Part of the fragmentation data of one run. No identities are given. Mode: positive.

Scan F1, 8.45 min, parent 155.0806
#mass/charge	I [%]
95.9892	4
98.0578	4
100.9433	5
101.0377	16
105.0447	20
110.0698	5
114.9494	5
115.0532	86
116.0550	20
116.9727	7
117.0667	7
122.0789	8
125.0380	4
126.0460	12
127.0535	50
128.0606	100
128.0812	4
129.0470	5
129.0678	52
130.0477	5
136.9702	6
138.0801	5
142.0780	4
143.0874	5
145.9442	5
152.0623	47
153.0691	87
155.0840	72

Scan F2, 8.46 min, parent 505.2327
#mass/charge	I [%]
97.0640	7
99.0792	6
102.0664	83
111.0551	7
111.0714	9
117.0899	9
122.0630	5
124.0799	57
133.0855	100
134.0899	8
135.0910	9
144.0762	13
146.0936	39
155.0987	7
157.1238	9
166.0885	18
168.1083	7
177.1123	33
188.1044	6
212.1335	8
219.1140	5
285.0767	6
307.0570	10
327.1588	8
331.1729	6
385.1422	7
463.1831	6
501.2920	6

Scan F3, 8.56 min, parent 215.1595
#mass/charge	I [%]
98.0586	15
99.0885	11
103.0527	11
104.0243	11
110.0595	12
114.0904	16
115.0532	45
115.9629	12
129.0697	17
132.0025	17
138.1284	20
141.0706	14
142.0084	12
142.0406	13
151.0199	11
155.0828	17
156.0904	19
165.0734	14
168.1569	13
174.0707	12
184.0156	12
189.0686	28
190.0784	14
191.0858	100
192.0937	70
202.0778	17
210.0226	12
211.1439	13

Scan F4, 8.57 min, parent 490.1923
#mass/charge	I [%]
102.0662	45
111.0725	4
117.0685	14
117.0902	8
120.9644	10
124.0800	24
129.0669	4
133.0851	41
146.0936	14
155.0975	4
157.0654	7
166.0891	6
177.1120	9
211.1450	8
212.1091	3
222.0119	4
233.0909	27
260.1296	7
280.0946	26
281.0944	6
282.0345	3
282.1100	100
283.1126	6
289.1149	3
300.1198	8
334.1393	8
380.0862	10
490.1938	13

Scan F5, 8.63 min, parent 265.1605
#mass/charge	I [%]
97.9678	22
100.0194	9
101.9190	7
104.0626	8
111.0396	9
115.0547	14
116.9692	8
117.0677	28
121.0496	7
124.0125	8
128.0648	9
134.9542	15
135.1202	8
136.9315	9
160.9861	8
161.1081	9
164.9243	8
175.9629	9
191.0859	45
192.0931	100
193.1012	8
194.9908	11
202.0763	17
203.0832	13
219.0816	8
220.0899	14
221.1152	9
223.1577	8

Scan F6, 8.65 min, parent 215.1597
#mass/charge	I [%]
97.0851	12
98.0597	43
102.9510	33
103.9671	15
107.0495	13
110.0578	12
114.0469	22
115.0242	12
129.0703	19
130.9601	12
134.9787	15
137.0626	19
138.1243	14
142.0433	12
143.0416	14
146.0673	14
153.0779	14
154.0723	16
155.1573	12
156.0824	17
158.0907	19
165.0682	31
167.0906	13
169.0956	12
189.0714	40
191.0845	100
192.0948	62
194.1150	13

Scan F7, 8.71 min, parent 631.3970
#mass/charge	I [%]
99.0792	2
102.0668	8
111.0722	1
117.0903	2
124.0802	6
133.0854	12
134.0892	1
144.0765	3
146.0934	3
155.0989	2
166.0896	2
177.1126	5
188.1030	2
190.1203	1
221.1380	1
327.1962	100
328.1991	17
329.1943	5

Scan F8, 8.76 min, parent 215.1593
#mass/charge	I [%]
95.0484	4
103.0532	30
104.0605	7
105.0327	7
107.0480	100
108.0516	9
109.0273	9
115.0538	13
121.0279	9
128.0612	17
129.0693	6
135.0435	40
136.0467	7
141.0690	12
151.0546	9
152.0616	75
153.0650	9
165.0697	70
166.0758	18
167.0848	26
176.0625	16
177.0691	18
179.0611	6
191.0840	6
194.0715	10
195.0806	5
211.0770	5
213.0909	7

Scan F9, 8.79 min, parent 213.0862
#mass/charge	I [%]
103.0533	21
104.0602	7
105.0427	7
107.0480	100
108.0521	7
109.0281	6
115.0537	13
117.0701	4
121.0277	7
128.0618	19
129.0683	10
135.0437	45
136.0467	5
141.0688	11
143.0834	4
151.0544	7
152.0617	56
153.0656	6
155.0597	5
165.0698	63
166.0770	22
167.0849	23
176.0620	18
177.0686	13
178.0757	4
194.0729	11
195.0805	5
211.0746	3

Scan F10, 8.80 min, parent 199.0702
#mass/charge	I [%]
98.0592	21
100.0741	5
112.0248	8
115.0526	20
116.0571	8
127.0558	7
128.0613	36
129.0714	5
130.0468	7
131.0832	8
151.0198	6
151.0519	10
152.0614	100
153.0691	46
154.0739	13
155.0574	8
165.0701	55
166.0747	12
168.0874	6
169.0653	5
171.0822	7
176.0610	12
177.0716	6
178.0746	7
180.0618	6
181.0638	29
196.0872	7
197.0587	14

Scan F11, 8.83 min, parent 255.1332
#mass/charge	I [%]
103.0533	16
107.0482	70
108.0516	5
109.0276	5
117.0327	5
121.0278	7
123.0434	10
128.0614	5
129.0690	5
135.0434	79
136.0470	8
141.0699	4
151.0538	4
152.0616	35
153.0664	5
165.0699	30
166.0768	12
167.0854	32
168.0890	4
176.0621	8
177.0697	21
178.0746	4
194.0728	4
195.0802	23
196.0841	3
212.0829	5
213.0907	100
214.0940	14

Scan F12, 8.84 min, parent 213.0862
#mass/charge	I [%]
95.0479	4
98.0583	4
103.0536	17
104.0603	4
105.0311	4
105.0438	5
107.0483	100
108.0517	7
109.0273	8
115.0533	9
121.0274	6
128.0609	14
129.0675	6
135.0436	38
136.0470	5
141.0690	10
142.0783	6
151.0547	6
152.0615	41
153.0648	12
165.0698	60
166.0764	18
167.0849	20
176.0621	8
177.0696	11
178.0752	5
194.0717	6
195.0805	6

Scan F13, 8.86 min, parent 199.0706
#mass/charge	I [%]
95.0489	14
98.0577	32
105.0704	14
109.0732	13
115.0542	54
116.0596	15
116.9738	16
117.0687	78
118.0732	13
121.0759	15
125.0730	12
128.0635	37
129.0692	39
143.0847	19
149.1053	12
152.0608	100
153.0687	33
154.0729	64
155.0614	16
155.0842	17
157.0659	15
161.0587	12
164.0621	14
165.0701	26
166.0754	23
167.0854	33
177.0674	16
181.0633	23

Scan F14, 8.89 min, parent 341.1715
#mass/charge	I [%]
105.0686	28
112.0513	26
116.0157	20
118.0657	18
128.0624	34
131.0010	24
134.9558	100
160.0742	19
161.0373	23
170.9489	22
174.0656	29
192.0886	27
193.0885	20
194.0948	22
203.0807	18
220.0882	86
237.0650	25
255.0276	21
266.0634	50
267.1880	21
269.0414	23
275.0858	28
286.0091	19
287.0568	34
301.0685	32
308.0671	21
315.0523	29
330.0695	21

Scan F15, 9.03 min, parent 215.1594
#mass/charge	I [%]
96.0438	14
103.0535	19
105.0689	14
107.0481	27
110.0584	17
115.0568	16
116.0452	19
123.0444	24
135.0439	31
136.9637	14
138.1255	18
141.0444	15
143.0510	16
143.0844	14
147.0452	13
154.0741	27
155.0573	12
161.0599	14
165.0704	28
171.0027	14
173.0068	13
173.0580	21
175.0155	15
191.0856	100
192.0937	30
193.0954	12
203.0876	14
204.0923	19

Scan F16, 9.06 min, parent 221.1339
#mass/charge	I [%]
100.9124	4
102.9119	5
105.0315	4
107.0493	4
119.0803	5
123.1200	3
129.9496	5
134.9573	6
135.0507	4
140.0607	4
145.0629	4
145.1015	5
149.0097	7
155.0697	5
165.0557	4
165.0708	5
167.0863	4
170.0225	4
175.0264	5
177.0058	4
189.0688	14
190.0749	8
191.0851	100
192.0920	35
201.0778	9
202.0776	5
204.1439	4
205.0622	5

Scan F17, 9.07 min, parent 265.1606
#mass/charge	I [%]
98.9739	17
105.0694	25
107.0842	38
110.9757	21
111.9849	17
114.0344	24
119.0852	49
120.0880	26
125.0410	19
126.9761	25
131.9836	19
133.0637	33
135.0804	46
157.0640	20
162.1030	20
162.1270	19
166.0788	20
179.0008	21
184.1025	23
191.0861	100
192.0923	75
193.0981	40
197.0135	23
199.1644	20
202.0774	60
204.0876	20
220.0893	38
221.0923	43

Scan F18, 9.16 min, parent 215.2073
#mass/charge	I [%]
98.0589	14
100.0341	6
102.0118	6
107.0473	10
114.0444	6
114.0920	8
115.0536	18
116.9678	7
129.9410	16
132.0300	7
134.9570	15
135.0447	6
138.9969	10
141.0312	6
142.0410	6
143.0487	9
154.0697	7
155.0723	10
158.1906	9
165.0696	19
167.0838	6
174.0886	7
189.0699	6
190.0802	11
191.0858	100
192.0925	24
202.0818	8
211.1402	6

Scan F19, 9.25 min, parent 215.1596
#mass/charge	I [%]
98.0590	4
99.1177	5
103.0533	7
105.0346	4
107.0481	49
120.0810	4
134.9546	7
135.0436	78
136.0469	5
140.1414	5
143.0851	4
156.1389	4
158.1903	100
159.1932	20
160.1957	4
165.0690	5
166.0787	4
167.0851	22
172.0678	4
177.0677	5
183.1470	4
185.0966	5
191.0845	10
192.0929	25
211.1454	12
212.0876	4
212.1476	8
213.0915	77

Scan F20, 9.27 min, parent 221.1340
#mass/charge	I [%]
103.9222	17
105.0329	6
115.9484	6
118.9468	60
122.0667	7
129.9269	8
130.0790	6
134.9569	5
134.9759	6
136.9575	7
138.9569	8
140.0081	7
141.0660	7
147.0149	8
150.0252	6
152.1440	8
162.0491	7
162.9457	7
165.0699	28
171.0267	8
177.0662	6
189.0698	16
190.0792	14
191.0858	100
192.0933	42
193.0906	9
202.0778	7
203.0870	8

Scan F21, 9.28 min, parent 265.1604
#mass/charge	I [%]
103.0532	14
107.0479	65
109.0280	6
121.0280	8
123.0430	5
129.0696	5
135.0436	67
141.0690	3
143.0843	3
151.0561	2
152.0613	18
155.0501	2
165.0693	14
166.0767	6
167.0853	30
168.0889	3
177.0689	14
179.0599	2
181.0626	2
191.0865	3
192.0947	3
194.0721	6
195.0809	15
199.0748	3
213.0905	100
214.0940	8
220.0887	3
239.1064	6

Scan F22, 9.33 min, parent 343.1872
#mass/charge	I [%]
95.0854	4
96.0827	3
117.0672	9
129.0698	5
134.9552	15
134.9778	5
135.9551	3
136.0220	4
142.0366	4
142.9906	4
150.0564	4
166.9137	4
179.0480	4
182.0995	4
187.0067	3
192.0947	5
203.0813	4
219.0133	4
219.0808	6
220.0880	9
235.1103	6
240.2317	5
246.0685	4
266.1415	4
282.2805	34
283.2786	6
340.3573	5
343.1902	100

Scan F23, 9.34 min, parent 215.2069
#mass/charge	I [%]
95.0847	6
98.0594	8
105.0297	6
105.0679	6
112.0237	6
113.0086	6
114.0882	6
115.0533	17
118.9976	7
122.0833	9
126.0747	6
128.0471	6
134.0806	8
134.9548	11
135.0523	12
154.0714	12
158.0256	6
165.0703	11
166.0644	6
170.0368	5
177.0720	6
187.0298	6
189.0674	14
190.0775	28
191.0856	100
192.0935	21
205.0622	8
215.2093	54

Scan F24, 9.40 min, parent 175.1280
#mass/charge	I [%]
96.0475	18
97.9673	18
97.9929	12
98.0962	12
98.9847	17
101.0022	100
103.0539	19
104.0634	11
106.9983	20
108.9962	20
109.0754	12
114.9973	15
115.0550	29
116.0040	16
117.0670	18
118.9976	24
122.9856	12
123.0033	22
127.0513	12
128.0605	44
128.1403	26
129.0693	35
130.0702	12
131.0692	12
131.1073	16
155.0664	19
157.0643	14
163.9563	13

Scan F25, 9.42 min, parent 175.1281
#mass/charge	I [%]
95.0159	35
97.0981	23
101.0025	100
105.0132	26
105.0413	29
105.9318	14
106.0615	16
106.9993	38
115.0560	15
117.0015	34
117.0596	13
127.0559	37
128.0589	40
130.0658	31
131.0658	12
132.0759	32
132.1011	14
133.0667	28
145.0766	26
152.0948	21
155.0595	20
165.9846	18
172.0087	25
175.1253	38

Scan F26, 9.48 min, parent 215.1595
#mass/charge	I [%]
98.0595	15
102.0236	7
104.0125	7
109.0653	11
114.0900	8
115.0535	9
117.0692	10
133.0342	11
135.0439	7
138.1251	16
138.1399	9
142.0375	10
144.0225	9
154.0757	8
155.0703	8
160.9438	15
161.0998	8
162.0511	9
165.0696	25
174.0358	8
176.1312	7
183.1485	20
189.0684	15
190.0773	32
191.0859	100
192.0915	33
203.0981	7
211.1414	12

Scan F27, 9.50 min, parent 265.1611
#mass/charge	I [%]
95.0588	23
105.0686	13
105.9427	15
108.0802	16
110.9865	14
111.0189	14
115.0530	23
119.0518	15
123.0613	15
130.0704	15
134.8590	58
135.9799	16
154.0758	19
165.0728	18
168.9473	21
172.1082	14
190.0758	24
191.0854	82
192.0931	100
192.1352	16
193.0979	17
202.0774	26
203.0870	21
204.0907	20
207.1112	16
220.0879	31
221.0966	16
228.2797	37

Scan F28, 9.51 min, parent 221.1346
#mass/charge	I [%]
95.0836	18
96.9382	7
101.9475	11
103.0848	8
105.0448	7
107.0483	8
107.0835	7
115.0518	10
116.9666	11
119.0483	12
120.0774	7
128.0623	11
132.0919	7
135.0437	6
165.0701	7
166.0973	7
167.0814	8
189.0715	17
190.0780	9
191.0844	100
192.0907	56
193.0982	7
201.0585	7
202.0792	7
203.0835	9
203.1846	7
204.0960	7
219.0799	7

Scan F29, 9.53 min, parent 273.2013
#mass/charge	I [%]
95.0465	14
95.0852	27
105.0331	100
105.0711	16
115.0559	20
117.0730	19
129.1126	19
131.0857	15
131.9686	14
136.9297	32
137.0634	14
145.0997	14
149.0592	17
150.9507	15
150.9985	14
154.9417	15
157.0652	14
173.0610	14
179.1066	17
180.0827	37
181.0581	14
182.0725	21
192.0950	24
195.1443	14
197.1296	22
213.2446	13
231.0819	13
263.0715	18

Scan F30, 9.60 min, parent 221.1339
#mass/charge	I [%]
96.9319	6
101.9508	6
106.0380	6
106.9231	9
107.0480	7
115.0527	14
134.9531	12
136.9328	10
140.0380	8
142.0738	6
143.0832	8
145.9674	6
165.0683	10
166.0703	7
178.9648	7
189.0699	32
190.0410	6
190.0785	12
191.0005	18
191.0837	100
192.0002	9
192.0925	65
193.0986	10
197.9774	6
202.0760	14
207.0334	15
209.0130	11
219.0798	9

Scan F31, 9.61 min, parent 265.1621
#mass/charge	I [%]
95.9723	13
97.0642	18
97.9693	18
99.0095	13
101.0202	13
102.9298	25
103.0505	13
107.0846	27
113.0074	17
119.0021	14
126.9817	14
135.0249	13
135.0801	19
136.9319	21
140.9970	13
142.9902	18
143.0464	29
167.0711	13
191.0852	100
192.0915	98
193.0968	25
202.0890	12
203.0838	17
219.0799	35
220.0882	34
231.0807	13
261.0533	14
262.2464	13

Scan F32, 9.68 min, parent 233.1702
#mass/charge	I [%]
97.9896	17
98.1021	17
101.0601	25
102.0207	17
105.0203	17
111.0438	21
114.0459	50
115.0527	29
126.9678	22
129.9214	23
136.0722	25
136.9729	18
138.9483	19
139.9851	19
142.0404	32
155.0575	21
161.0573	19
167.0386	25
190.0798	18
191.0850	54
191.1045	18
192.0911	58
195.0117	20
202.0773	100
203.0867	37
204.0891	21
216.0538	22
220.0856	47

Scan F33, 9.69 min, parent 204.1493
#mass/charge	I [%]
95.0515	34
97.0105	34
98.0502	25
102.0906	29
107.0824	37
108.0412	25
115.0532	94
116.0597	34
124.9625	38
127.0535	83
128.0640	41
130.0235	32
141.0754	26
142.0399	26
155.0604	100
159.1251	26
159.9707	26
161.0953	40
176.0608	33
177.0650	29
178.0755	39
186.1301	26
189.0730	64
190.0747	33
191.0834	84
192.0476	28
192.0905	35
202.0755	91

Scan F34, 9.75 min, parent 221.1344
#mass/charge	I [%]
100.0742	4
107.0833	6
109.1001	5
115.0544	6
116.0606	5
117.0276	5
117.0668	5
118.9390	4
119.0012	7
122.9860	5
129.0704	7
130.0248	6
134.9546	7
138.0651	5
139.0323	8
147.1045	8
148.9911	4
151.9553	4
158.0756	7
165.0678	12
165.9593	4
189.0696	21
191.0855	100
192.0912	30
193.0892	8
193.1108	6
209.0071	6
219.0783	5

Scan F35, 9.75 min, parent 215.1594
#mass/charge	I [%]
98.0587	25
113.0040	11
114.0509	9
114.0922	8
115.0541	17
117.0696	29
122.0818	6
127.0863	8
128.0602	6
129.0677	15
130.0755	6
134.9621	7
139.1312	7
141.0712	7
142.0401	15
143.0489	9
152.9423	7
155.0705	8
165.0706	13
168.0889	7
174.0631	12
189.0719	9
189.0831	8
190.0786	8
191.0848	100
192.0927	11
195.0899	7
211.1440	8

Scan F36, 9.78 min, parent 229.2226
#mass/charge	I [%]
100.1099	1
100.9588	1
104.9618	1
113.1310	1
113.9622	2
115.0534	3
118.1048	1
125.0673	2
126.9719	1
128.9454	1
129.0696	1
131.1166	1
132.9429	2
142.0431	3
145.1329	1
145.9323	2
149.0428	1
158.0631	1
159.0948	1
160.9508	1
168.0141	1
172.2057	100
173.2097	6
181.0970	2
192.0942	2
202.0761	2
203.0830	2
204.0937	1

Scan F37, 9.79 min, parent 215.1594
#mass/charge	I [%]
95.0720	7
98.0599	16
105.0687	9
108.0791	7
115.0539	42
117.0685	40
128.0607	33
129.0686	9
131.0844	31
134.9541	9
137.9287	14
139.1319	7
143.0926	8
146.0581	9
152.0619	7
155.0611	10
162.0382	7
165.0705	24
168.0663	7
172.0798	8
176.0630	8
189.0684	12
190.0744	12
191.0845	100
192.0914	36
202.0756	9
211.1474	12
212.1239	10

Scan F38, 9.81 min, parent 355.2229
#mass/charge	I [%]
95.0826	10
96.0802	10
104.9949	12
124.0865	11
124.1195	9
134.9761	11
136.9305	11
151.0460	11
155.0009	11
156.0248	9
181.0173	11
192.0948	16
203.0855	14
204.0927	11
205.1026	16
206.1059	10
220.0849	52
221.2070	10
229.2303	10
232.0992	12
235.0673	9
237.0924	9
276.0799	12
280.1022	9
282.2847	17
340.2009	11
351.1245	11
355.2268	100

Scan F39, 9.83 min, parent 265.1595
#mass/charge	I [%]
96.0819	18
100.9385	12
115.0534	19
118.9205	18
123.0760	22
123.9524	12
124.0199	12
126.9675	17
134.9547	18
136.9294	100
150.9494	15
152.0166	13
154.9422	21
164.9586	23
166.9838	16
176.0483	15
179.0419	19
179.0695	14
184.1021	14
191.0882	63
192.0959	74
192.9590	21
193.0971	26
202.0809	16
204.0907	14
220.0867	58
234.0905	14
247.0698	12

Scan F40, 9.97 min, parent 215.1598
#mass/charge	I [%]
98.0585	29
99.0093	8
100.0807	8
101.9474	6
111.0792	7
115.0540	19
115.0941	8
117.0740	7
121.9510	7
127.0586	6
128.0668	6
131.0750	11
134.9557	13
137.0695	10
141.0705	7
144.0806	9
147.0291	6
154.0736	18
157.0056	9
157.0234	7
165.0687	15
170.1021	7
176.0628	9
189.0707	18
189.0880	8
191.0849	100
192.0937	23
204.0925	7

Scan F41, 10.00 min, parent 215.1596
#mass/charge	I [%]
95.0513	12
98.0255	12
98.0594	30
101.9943	6
114.0434	8
115.0537	12
118.0708	7
119.0275	6
123.0393	15
124.9665	7
125.0454	9
127.0836	8
130.0047	11
130.0848	6
132.9569	8
135.0547	8
140.1422	6
140.9335	8
143.0861	8
155.0760	6
165.0710	10
183.1512	6
189.0763	6
190.0780	8
191.0856	100
192.0941	25
204.0903	12
211.1460	8

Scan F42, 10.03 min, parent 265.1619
#mass/charge	I [%]
95.0597	17
97.9679	15
98.9840	28
100.0044	17
105.0665	25
113.9622	22
115.0510	13
121.0510	14
121.0991	18
123.1160	22
125.1014	17
129.0706	14
135.1172	14
139.9792	14
152.0669	20
153.9893	14
154.9915	14
164.9424	16
166.0763	15
189.0697	16
191.0856	100
192.0900	81
195.0552	19
202.1012	18
203.0840	39
210.1193	21
219.0773	14
220.0882	88

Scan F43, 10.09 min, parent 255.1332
#mass/charge	I [%]
101.9479	28
103.0538	38
107.0481	35
109.1011	33
116.9697	24
117.0687	48
121.0631	54
130.9980	21
132.1019	22
135.0444	44
137.0571	28
141.0703	24
165.0715	55
166.0760	22
167.0750	65
179.0868	33
183.0810	37
191.0845	27
194.0759	37
195.0790	40
208.0862	39
209.0950	34
211.0759	30
212.0805	60
213.0918	36
225.0916	82
226.0991	100
227.1042	46

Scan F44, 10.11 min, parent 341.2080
#mass/charge	I [%]
115.0545	6
129.0990	3
131.0048	7
134.9553	9
135.1164	3
142.9508	3
153.9558	4
155.0869	4
157.0460	3
165.0340	3
176.9883	4
179.9645	3
190.1633	3
191.0811	3
192.0952	6
201.0251	3
205.1013	4
220.0878	11
235.1102	5
254.0811	4
277.2133	3
299.1560	3
310.0535	3
314.1764	3
326.1857	9
338.1530	4
338.2842	3
341.2114	100

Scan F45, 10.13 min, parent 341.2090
#mass/charge	I [%]
102.0760	4
105.0323	5
107.0475	4
114.0902	3
121.0494	4
134.9535	10
150.9525	7
153.0607	3
160.0684	3
161.0042	3
192.0119	3
192.0930	5
204.0915	5
204.9479	3
206.1056	4
220.0872	14
231.0778	3
246.0065	3
263.1038	4
296.2964	4
299.1689	4
301.1673	3
301.9029	3
308.2952	3
321.2111	3
326.1861	7
328.1926	4
341.2120	100

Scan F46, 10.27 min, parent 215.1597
#mass/charge	I [%]
98.0566	15
101.1070	8
101.9460	10
101.9993	7
111.0611	10
115.0539	13
119.0582	8
124.0244	9
125.0709	8
128.0510	8
129.9957	8
133.1022	8
138.1237	9
141.0220	10
142.0143	9
142.0408	10
143.0492	20
149.0998	9
150.9584	10
154.0718	8
165.0730	11
170.0940	9
174.9082	9
185.0050	9
185.0708	16
190.0756	12
191.0857	100
192.0928	38

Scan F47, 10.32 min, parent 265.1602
#mass/charge	I [%]
97.0278	25
97.0638	32
97.9909	15
98.9828	28
99.0098	18
104.0525	18
117.0556	14
123.0835	17
132.0780	22
140.9991	24
144.0581	19
146.9459	19
148.9257	16
172.0759	16
172.8748	18
191.0840	100
192.0920	92
193.0967	26
202.0757	25
203.0879	38
204.0878	45
205.1014	20
210.9556	28
219.0766	32
220.0865	32
221.0895	18
235.1361	16
251.2296	15

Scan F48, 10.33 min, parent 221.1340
#mass/charge	I [%]
102.9535	8
105.0700	7
117.0673	9
122.9407	5
123.0557	5
128.0613	5
132.9392	8
136.9318	8
136.9515	6
142.0423	6
142.0712	5
145.0992	6
146.0602	15
149.0266	5
149.0454	6
152.9918	8
160.0884	6
163.0838	7
165.0706	14
179.0844	6
181.0658	10
189.0710	23
190.0785	21
191.0865	100
192.0919	55
202.0797	7
203.0849	9
204.0877	6

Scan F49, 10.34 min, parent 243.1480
#mass/charge	I [%]
95.0822	19
96.9084	11
97.0748	11
98.0586	43
98.9758	15
103.0534	23
107.0459	10
115.0521	19
115.9634	19
116.9147	13
117.0674	11
118.9043	12
120.0796	100
121.0842	22
126.9765	10
131.0005	11
137.0747	10
144.0607	11
153.8919	13
154.0736	38
155.0595	12
168.0485	17
173.0133	10
181.1004	11
191.0866	15
192.0915	15
206.1038	13
221.1080	14

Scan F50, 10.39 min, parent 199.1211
#mass/charge	I [%]
96.9347	16
97.0629	19
98.0587	100
99.0529	13
99.0914	14
100.0748	39
106.9903	36
110.0949	22
112.9873	13
114.0065	15
115.0527	43
116.0483	15
116.9853	12
124.1115	38
128.0609	16
130.9837	12
139.0315	18
139.9933	16
140.9839	13
141.9012	13
153.0674	12
153.9598	12
154.0715	39
155.0841	12
157.0853	17
158.0854	12
162.0744	18
189.0740	13

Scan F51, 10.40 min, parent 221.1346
#mass/charge	I [%]
100.0006	5
101.9486	13
103.0556	6
107.0452	6
110.0185	5
116.9683	6
117.9671	7
119.0010	7
120.0413	6
121.0289	5
130.0250	7
142.0851	6
142.9875	9
149.0226	6
152.9628	6
155.0565	7
160.0799	7
165.0694	12
166.0713	7
178.0761	17
190.0770	11
191.0858	100
192.0918	62
193.0652	7
193.0919	23
202.0790	12
203.0841	7
204.0957	7

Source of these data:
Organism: Photorhabdus or Xenorhabdus
Mass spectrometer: impact
Study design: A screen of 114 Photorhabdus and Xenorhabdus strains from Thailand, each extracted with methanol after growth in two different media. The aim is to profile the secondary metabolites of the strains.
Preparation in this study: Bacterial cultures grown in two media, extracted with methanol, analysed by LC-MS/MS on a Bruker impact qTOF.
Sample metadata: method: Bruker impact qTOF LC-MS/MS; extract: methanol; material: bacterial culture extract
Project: PhotoXeno Thai screen
Keywords: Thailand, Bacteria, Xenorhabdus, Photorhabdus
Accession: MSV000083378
